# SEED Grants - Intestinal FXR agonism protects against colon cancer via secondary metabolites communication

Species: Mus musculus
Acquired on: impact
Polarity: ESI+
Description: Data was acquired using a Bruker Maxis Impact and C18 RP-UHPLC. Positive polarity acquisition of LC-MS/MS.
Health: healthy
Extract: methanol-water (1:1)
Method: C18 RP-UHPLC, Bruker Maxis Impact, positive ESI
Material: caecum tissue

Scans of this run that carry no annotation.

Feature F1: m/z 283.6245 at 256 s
weak (<10%) at m/z 272.9697	269.0562	267.1829	243.1283	240.1040	239.0216	232.1375	221.1400	218.0089	216.0421	214.1520	214.1176	213.1485	212.1370	211.1350	211.0989	210.1299	210.0878	173.0464	166.0774	166.0152	161.1306	157.0867	142.9820	133.0867	132.0447	128.0436	126.0609	119.0445	118.0705	107.0845	94.1056.
strong (>10%) at m/z 198.1210	197.1193	196.1121	183.1046.

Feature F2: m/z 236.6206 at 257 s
weak (<10%) at m/z 181.0880	172.0396	168.0804	167.0798	165.0721	146.0611	144.0454	116.0500	92.0563.
strong (>10%) at m/z 199.0735	184.1059	183.1019	182.0965	166.0759.

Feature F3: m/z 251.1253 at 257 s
weak (<10%) at m/z 241.1212	222.0553	204.9978	199.1230	199.0992	198.0909	196.1105	184.1076	180.0847	178.0798	177.0732	167.0863	156.0798	155.1293	134.0700	125.0588	107.1156	103.0555	98.0603	96.0195.
strong (>10%) at m/z 211.1360	198.1250	197.1185	183.1016	182.0934	172.0422.

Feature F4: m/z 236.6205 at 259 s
weak (<10%) at m/z 216.1032	197.1171	193.0563	192.0531	185.0607	184.1043	183.1354	181.0872	167.0821	165.0867	165.0682	157.0604	156.0845	149.0597	149.0155	147.0850	145.0559	144.0472	143.0723	134.0333	131.0692	129.0699	116.0512.
strong (>10%) at m/z 199.0744	183.1016	182.0943	172.0416	166.0775.

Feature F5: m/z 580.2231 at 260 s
weak (<10%) at m/z 499.2636	210.1279	197.1180.
strong (>10%) at m/z 501.2683	500.2622	212.1380	211.1335.

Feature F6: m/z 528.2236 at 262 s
weak (<10%) at m/z 224.1086	211.1303	197.1191	184.0892	182.0955.
strong (>10%) at m/z 226.1163	225.1130	183.1032.

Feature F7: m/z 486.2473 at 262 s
weak (<10%) at m/z 484.2934	412.2823	184.1054	182.0946	159.1144.
strong (>10%) at m/z 198.1220	197.1176	196.1101	183.1026.

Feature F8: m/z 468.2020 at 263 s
strong (>10%) at m/z 184.1059	183.1023	182.0967.

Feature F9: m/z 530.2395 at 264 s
weak (<10%) at m/z 512.3388	241.1451	224.1060	212.1335	197.1193	187.1487	184.1058	184.0825	182.0973	110.0719.
strong (>10%) at m/z 226.1181	225.1125	211.1329	183.1027	156.0762.

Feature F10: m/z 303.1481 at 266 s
weak (<10%) at m/z 286.1588	230.1530	225.1124	210.1271	183.1035	158.0947	120.0799	119.0731.
strong (>10%) at m/z 212.1398	211.1335	198.1205	197.1185	196.1112.

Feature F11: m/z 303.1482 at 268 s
weak (<10%) at m/z 286.1594	244.0770	215.0740	207.0999	202.0213	195.1044	183.1037	182.0965	169.0962	158.0943	120.0809	83.0835.
strong (>10%) at m/z 230.1539	212.1379	211.1330	210.1265	198.1210	197.1182	196.1122.

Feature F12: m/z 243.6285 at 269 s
weak (<10%) at m/z 198.1205	196.1090	181.0887	170.0950	168.0902	167.0746	166.0739	154.0745	144.0444	91.0561.
strong (>10%) at m/z 197.1182	184.1071	183.1028	182.0961.

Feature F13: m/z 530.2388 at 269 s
weak (<10%) at m/z 224.1068	184.1040	184.0883.
strong (>10%) at m/z 226.1165	225.1128	183.1026.

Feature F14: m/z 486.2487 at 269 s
strong (>10%) at m/z 198.1208	197.1180	196.1116.

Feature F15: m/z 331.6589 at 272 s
weak (<10%) at m/z 317.0657	315.1832	301.0327	290.1427	288.1666	271.1636	258.0470	257.0443	242.0527	231.1575	209.1474	205.0156	203.1081	186.0964	184.1094	178.0274	175.1455	153.0171	142.0848	121.1013	105.0669	105.0324.
strong (>10%) at m/z 316.0547	315.0477	302.0415	287.0550	270.0494	230.1495	212.1459	211.1334	210.1294	198.1201	197.1185	196.1098	183.1037	149.0581.

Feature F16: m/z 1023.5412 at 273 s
strong (>10%) at m/z 1021.4683	1015.5237	948.1279	928.4631	915.5426	914.5300	886.4162	802.4544	801.4482	797.4530	773.3336	752.3112	703.2921	684.3728	607.2361	585.2994	423.1740	414.2820	413.2729	389.1832	367.2729	361.1925	314.1751	313.1510	302.1235	296.1959	268.2057	264.1388	244.0936	226.1157	217.1515	216.0987	201.0869	197.1283	169.1364	159.0900.

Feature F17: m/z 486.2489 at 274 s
strong (>10%) at m/z 198.1214	197.1181	196.1119.

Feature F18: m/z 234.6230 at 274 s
weak (<10%) at m/z 231.0945	225.1010	197.0830	190.0145	184.0711	181.0886	180.0814	170.1249	170.0748	169.0922	166.0797	165.0741	163.0728	162.0551	160.1046	159.0672	157.0703	153.0654	148.0754	144.0666	131.0483	130.0795	129.0576	107.0740	92.0509	79.0594.
strong (>10%) at m/z 200.1055	198.1205	197.1187	184.1104	183.1033	182.0968	172.0405	155.0826	144.0440	116.0516.

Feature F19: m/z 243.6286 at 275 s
weak (<10%) at m/z 200.1042	181.0865	170.0765	166.0745	155.0819	144.0442	116.0496	99.0629	91.0486.
strong (>10%) at m/z 198.1216	197.1179	196.1117	184.1064	183.1024	182.0953	172.0396.

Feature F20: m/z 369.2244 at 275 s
weak (<10%) at m/z 367.2457	355.9449	351.2146	337.1788	324.1967	318.6692	311.7084	305.1743	304.1550	269.0903	265.3308	253.2007	238.0762	231.1716	230.1619	225.1359	209.1352	205.0946	197.1251	161.0899	155.0820	153.0909	149.0594	148.1230	145.1003	131.0815	130.0465	120.0801	116.9870.
strong (>10%) at m/z 369.2222	353.2499	353.2008	183.1078	157.1008	135.1204	105.0735.

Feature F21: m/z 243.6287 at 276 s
weak (<10%) at m/z 200.1056	181.0844	172.0385	166.0756	163.0643	155.0843	146.0623	144.0444	92.0546	91.0491.
strong (>10%) at m/z 198.1235	197.1181	196.1109	184.1070	183.1022	182.0958.

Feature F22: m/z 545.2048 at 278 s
weak (<10%) at m/z 543.3143	527.2622	510.1880	492.1740	482.1974	456.1679	429.2868	409.1821	394.2076	255.1288	242.1086	239.1253	225.1116	185.1078.
strong (>10%) at m/z 545.2060	529.2010	528.2009	527.1973	509.1887	491.1776	466.2569	465.2562	448.2420	447.2420	431.2391	430.2374	429.2288	427.1919	412.2227	411.2223	393.2103	272.1269	241.1060	211.1362	197.1180	183.1021.

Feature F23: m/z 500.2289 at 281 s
weak (<10%) at m/z 184.0871	183.1026.
strong (>10%) at m/z 212.1009	211.0972	210.0911.

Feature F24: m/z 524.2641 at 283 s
weak (<10%) at m/z 485.3752	454.1080	425.1711	411.2181	355.2581	311.1028	308.1929	276.1034	251.1793	237.1050	233.1529	229.1638	224.1083	197.1167	193.0637	191.1084	157.0641	151.1268	137.0994	132.0726	118.0874	95.0876.
strong (>10%) at m/z 524.2639	522.2553	473.3041	331.0783	237.1452	236.1376	235.1350	234.1260	225.1135	220.1082	211.1229	208.1294	184.0851	183.1128.

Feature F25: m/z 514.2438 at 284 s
weak (<10%) at m/z 224.1068	184.0872	182.0965.
strong (>10%) at m/z 226.1166	225.1129	183.1022.

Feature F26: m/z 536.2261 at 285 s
weak (<10%) at m/z 534.3416	533.3773	533.2876	522.2186	517.2960	482.2227	471.1212	329.0804	314.6960	293.2119	288.1220	273.1902	269.0779	264.0616	242.1049	227.1189	224.0683	223.1062	212.1020	210.0908	202.0943	187.1453	185.0988	109.1005.
strong (>10%) at m/z 536.2276	348.1125	344.2205	263.0615	226.1178	225.1126	211.0977	198.1239	197.1183	184.0856	183.1026	173.1315.

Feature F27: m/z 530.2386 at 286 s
weak (<10%) at m/z 242.1094	224.1063	211.0979	197.1189	184.0870	182.0955.
strong (>10%) at m/z 241.1079	226.1156	225.1130	183.1025.

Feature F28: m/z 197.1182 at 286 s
weak (<10%) at m/z 195.1015	194.0936	180.0815	169.0981	168.0889	167.0851	165.0683	156.0850	153.0674	152.0606	129.0673.
strong (>10%) at m/z 197.1185	183.0985	182.0950	181.0872	166.0773	155.0845	154.0754.

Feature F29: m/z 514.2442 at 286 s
weak (<10%) at m/z 457.3018	211.1339	211.0982	182.0964.
strong (>10%) at m/z 226.1170	225.1127	224.1062	184.0868	183.1023.

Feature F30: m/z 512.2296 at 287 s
weak (<10%) at m/z 457.3065	440.2960	439.2949	224.1062	211.1346	197.1193	184.1016	184.0876	182.0970.
strong (>10%) at m/z 226.1166	225.1138	183.1030.

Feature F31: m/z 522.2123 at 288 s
weak (<10%) at m/z 520.2606	504.2787	502.3691	486.3853	467.2791	465.2417	447.2405	339.2753	337.2527	332.6505	270.0930	241.1087	217.0620	213.1045	212.1065	187.1490	184.0999	183.1040	176.0744	161.1261	151.1104	137.0438	135.1158	129.1037.
strong (>10%) at m/z 522.2087	503.3811	485.3734	237.1122	236.1395	235.1355	225.1097	220.1129	211.1358	211.0980	197.1199	109.1000.

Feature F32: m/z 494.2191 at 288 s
weak (<10%) at m/z 465.2524	447.2433	372.1810	371.1777	331.0855	276.1747	225.1139	212.1382	212.1004	183.1018.
strong (>10%) at m/z 211.1337	211.0987	210.1282	197.1187	196.1099.

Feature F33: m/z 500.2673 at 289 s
weak (<10%) at m/z 500.2670	211.0991	196.1129.
strong (>10%) at m/z 212.1382	211.1350	210.1287	197.1190.

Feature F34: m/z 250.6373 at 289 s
weak (<10%) at m/z 214.1213	212.1402	210.1273	195.1037	183.1021	182.0959	172.0403	166.0770	163.0636	99.0601.
strong (>10%) at m/z 211.1347	198.1230	197.1194	196.1130	106.0718	98.0562.

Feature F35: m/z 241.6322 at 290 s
weak (<10%) at m/z 239.0667	218.0922	215.1292	212.1432	212.1149	210.1292	203.0993	199.1542	195.1051	193.0981	187.0840	184.0852	177.0726	172.0381	169.0857	168.0806	166.0757	163.0793	163.0069	161.0574	159.0687	157.1029	144.0537	134.0628	133.1022	131.0760	126.0512	118.0765	105.0730	80.0468.
strong (>10%) at m/z 211.1343	198.1214	197.1185	183.1034	106.0699	98.0565.

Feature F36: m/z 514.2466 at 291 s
weak (<10%) at m/z 224.1077	184.0883.
strong (>10%) at m/z 226.1175	225.1141	183.1036.

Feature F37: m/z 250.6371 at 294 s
weak (<10%) at m/z 240.1232	229.1412	225.1395	215.1302	214.1119	210.1295	205.1211	187.0961	185.1485	184.0932	183.9774	181.0962	174.0559	172.0363	163.0515	162.0601	154.9687	148.0499	147.1510	144.0977	141.0711	137.0445	127.0602	122.0604	117.0729	109.0620	98.0558.
strong (>10%) at m/z 211.1322	198.1232	197.1195	196.1099	183.1003	182.0984	169.0993	159.1136	106.0684.

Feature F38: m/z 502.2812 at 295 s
weak (<10%) at m/z 487.2539	212.1018	183.1030.
strong (>10%) at m/z 502.2834	212.1380	211.1347	211.0983	210.1287	198.1220	197.1190	196.1128.

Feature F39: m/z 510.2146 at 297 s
strong (>10%) at m/z 226.1171	225.1134	224.1072	184.0874	183.1032.

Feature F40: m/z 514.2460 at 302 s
weak (<10%) at m/z 224.1077	182.0967.
strong (>10%) at m/z 226.1171	225.1137	184.0878	183.1031.
